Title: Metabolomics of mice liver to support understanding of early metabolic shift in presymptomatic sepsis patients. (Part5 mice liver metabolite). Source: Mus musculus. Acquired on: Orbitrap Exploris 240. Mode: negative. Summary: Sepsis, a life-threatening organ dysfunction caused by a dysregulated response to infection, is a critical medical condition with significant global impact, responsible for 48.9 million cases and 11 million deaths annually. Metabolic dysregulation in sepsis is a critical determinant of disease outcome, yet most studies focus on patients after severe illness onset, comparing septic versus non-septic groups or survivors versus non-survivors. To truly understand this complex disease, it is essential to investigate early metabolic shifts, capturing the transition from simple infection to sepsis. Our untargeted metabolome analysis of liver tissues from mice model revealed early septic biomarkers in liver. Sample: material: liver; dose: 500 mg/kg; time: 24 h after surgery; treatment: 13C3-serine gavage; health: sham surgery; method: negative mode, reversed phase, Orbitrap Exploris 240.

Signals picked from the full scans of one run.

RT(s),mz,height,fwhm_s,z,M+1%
443,236.096,3.3e5,3,-,-
444,223.028,3.4e5,3,-,-
444,287.198,3.7e5,3,1,14
446,309.101,4.0e5,3,1,11
450,201.113,4.8e5,3,1,12
453,228.160,3.2e5,3,-,-
454,102.949,3.1e5,9,-,-
458,309.101,3.7e5,3,1,13
460,299.198,4.1e5,3,1,14
461,215.129,4.7e5,3,1,12
462,100.934,1.8e6,47,-,-
463,242.176,2.5e6,3,1,13
464,68.996,1.6e6,13,-,-
464,297.047,4.3e5,3,1,20
464,413.975,5.0e5,3,1,27
466,102.949,3.5e5,18,-,-
470,383.982,3.0e6,3,1,22
470,373.953,1.1e6,3,1,21
476,135.902,1.5e6,18,-,-
478,293.176,6.4e5,3,1,17
480,207.139,8.6e5,3,-,-
481,135.902,1.8e6,9,1,1
487,380.015,3.1e5,3,-,-
487,390.044,2.9e5,3,-,-
490,125.873,1.2e6,25,-,-
494,194.082,3.1e5,3,-,-
495,326.903,3.8e5,83,1,10
495,472.834,4.9e5,83,-,-
497,458.001,1.6e6,3,1,30
497,447.972,5.3e5,3,1,35
500,224.896,4.8e5,57,-,-
500,180.973,4.1e5,76,-,-
501,394.890,4.5e5,82,-,-
505,343.260,3.1e5,3,1,18
509,239.067,3.7e5,4,1,9
510,192.993,3.4e5,62,-,-
511,265.148,4.1e6,3,1,13
512,206.973,9.4e5,61,1,6
512,213.915,4.0e5,58,-,-
514,297.153,2.1e6,8,1,18
521,135.902,2.4e6,39,1,2
521,225.897,2.1e6,62,1,4
521,215.868,1.3e6,58,-,-
521,177.957,8.5e5,66,-,-
521,144.923,5.4e5,67,-,-
521,234.924,4.9e5,57,-,-
521,173.926,3.7e5,67,-,-
521,238.875,3.4e5,57,-,-
521,205.840,3.2e5,43,-,-
521,248.904,3.0e5,58,-,-
521,235.926,2.3e6,67,-,-
521,145.931,2.3e6,66,-,-
521,221.947,1.7e6,66,-,-
521,125.873,1.3e6,32,-,-
521,211.918,1.2e6,62,1,4
521,127.870,8.9e5,57,-,-
521,217.866,8.7e5,59,-,-
521,167.928,6.9e5,59,-,-
521,201.889,4.0e5,62,-,-
521,148.879,3.7e5,56,-,-
524,125.873,1.2e6,4,-,-
527,102.949,4.1e5,78,-,-
527,546.199,8.2e5,5,-,-
528,68.996,2.6e6,7,-,-
528,536.171,5.2e5,5,1,50
528,540.234,4.6e5,4,1,41
528,132.868,3.8e5,15,-,-
529,411.305,3.0e7,3,1,28
529,457.311,2.5e7,4,1,28
529,112.986,5.4e6,9,1,2
529,823.619,4.1e6,3,1,51
529,525.299,2.8e6,3,1,29
529,479.293,2.4e6,4,1,25
529,311.169,1.9e6,4,-,-
529,556.228,1.8e6,5,-,-
529,474.301,1.7e6,3,1,25
529,447.282,1.7e6,3,1,25
529,845.600,1.3e6,3,1,55
529,557.234,1.2e6,4,1,24
529,202.079,1.1e6,5,1,14
529,511.230,1.0e6,4,1,33
529,723.482,9.1e5,3,1,43
529,876.530,7.7e5,3,1,57
529,547.281,7.5e5,4,1,27
529,470.288,5.6e5,3,1,43
529,625.223,5.4e5,4,1,40
529,657.161,4.9e5,4,1,31
529,912.506,4.5e5,3,1,84
529,552.234,4.4e5,4,1,51
529,579.218,3.7e5,4,1,30
529,421.227,3.1e5,4,1,15
529,923.543,3.0e5,3,1,68
529,547.204,3.5e5,5,-,-
531,309.174,3.6e6,3,1,16
536,532.020,1.1e6,3,1,43
536,521.991,4.4e5,3,1,34
537,125.873,1.3e6,30,-,-
537,311.169,4.2e6,6,1,19
537,135.902,2.2e6,19,1,1
544,353.200,2.1e6,4,1,16
544,68.996,1.5e6,12,-,-
545,436.132,7.7e5,5,1,23
545,446.161,7.0e5,5,1,24
545,472.109,4.9e5,5,1,19
545,393.249,4.0e5,5,1,22
548,100.934,3.3e6,5,-,-
548,101.934,3.8e5,3,-,-
550,421.227,4.3e6,4,1,23
551,397.227,1.0e6,4,1,21
556,112.986,3.5e6,242,-,-
556,68.996,1.7e6,17,-,-
556,398.072,5.0e5,4,1,21
556,408.101,3.0e5,4,1,19
556,441.253,7.8e5,4,1,20
560,485.279,4.8e5,4,1,24
565,293.179,2.1e6,4,1,15
565,482.166,3.8e5,10,1,25
565,492.195,3.4e5,10,1,23
565,529.306,3.1e5,4,1,31
565,68.996,1.5e6,11,-,-
566,325.184,5.1e6,7,1,19
566,393.172,3.1e5,7,1,23
567,102.949,4.0e5,30,-,-
573,68.996,1.4e6,9,-,-
585,100.934,5.8e6,3,-,-
585,144.923,1.8e6,5,-,-
585,200.859,1.0e6,3,-,-
585,101.934,6.5e5,3,-,-
585,115.921,3.8e5,5,-,-
585,98.939,3.0e5,3,-,-
587,142.914,4.1e5,5,-,-
587,529.803,4.0e5,7,-,-
596,125.873,1.5e6,45,-,-
596,337.206,6.1e5,4,1,19
598,102.949,3.9e5,27,-,-
599,606.039,3.5e5,4,1,46
601,339.200,1.8e6,6,1,21
601,588.331,3.0e5,5,1,36
602,68.996,1.5e6,32,-,-
602,564.331,4.1e5,5,1,34
615,381.232,4.3e5,4,1,21
619,100.934,3.9e6,3,-,-
619,144.923,1.5e6,3,-,-
619,200.859,9.6e5,5,-,-
619,352.854,8.1e5,3,-,-
619,529.803,6.6e5,3,-,-
619,101.934,4.7e5,3,-,-
619,212.911,2.9e5,3,-,-
625,68.996,1.2e6,5,-,-
626,125.873,1.4e6,18,-,-
628,68.996,1.3e6,10,-,-
628,102.949,3.6e5,21,-,-
631,68.996,1.0e6,6,-,-
633,125.873,1.4e6,9,-,-
637,100.934,7.0e6,3,-,-
637,144.923,1.8e6,3,-,-
637,101.934,7.7e5,3,-,-
637,200.859,4.4e5,3,-,-
637,115.921,4.3e5,3,-,-
637,98.939,3.2e5,3,-,-
641,100.934,5.8e6,3,-,-
641,144.923,1.7e6,3,-,-
641,101.934,6.2e5,3,-,-
641,115.921,3.6e5,3,-,-
641,200.859,3.6e5,4,-,-
641,116.928,3.3e5,3,-,-
641,99.926,3.0e5,3,-,-
644,102.949,3.9e5,30,-,-
650,68.996,1.2e6,10,-,-
676,125.873,1.5e6,15,-,-
687,125.873,1.5e6,14,-,-
703,68.996,1.2e6,10,-,-
708,125.873,1.3e6,5,-,-
709,68.996,1.2e6,7,-,-
714,68.996,1.2e6,9,-,-
733,68.996,1.1e6,7,-,-
737,529.803,6.2e5,3,-,-
743,68.996,1.2e6,13,-,-
749,135.902,2.9e6,236,-,-
750,68.996,1.1e6,7,-,-
750,529.803,1.7e6,3,1,16
750,200.859,1.5e6,3,-,-
750,352.853,1.1e6,3,-,-
750,515.823,6.3e5,3,1,16
750,338.874,3.4e5,3,-,-
750,527.808,3.3e5,5,-,-
755,68.996,1.2e6,2,-,-
758,125.873,1.5e6,63,-,-
758,68.996,1.2e6,6,-,-
763,529.803,3.8e5,3,-,-
768,100.934,6.2e6,3,-,-
768,144.923,1.7e6,3,-,-
768,101.934,6.5e5,3,-,-
768,200.859,5.2e5,4,-,-
768,115.921,4.5e5,3,-,-
768,99.926,3.0e5,4,-,-
779,68.996,1.2e6,19,-,-
782,68.996,1.2e6,5,-,-
789,68.996,1.1e6,7,-,-
796,68.996,1.1e6,4,-,-
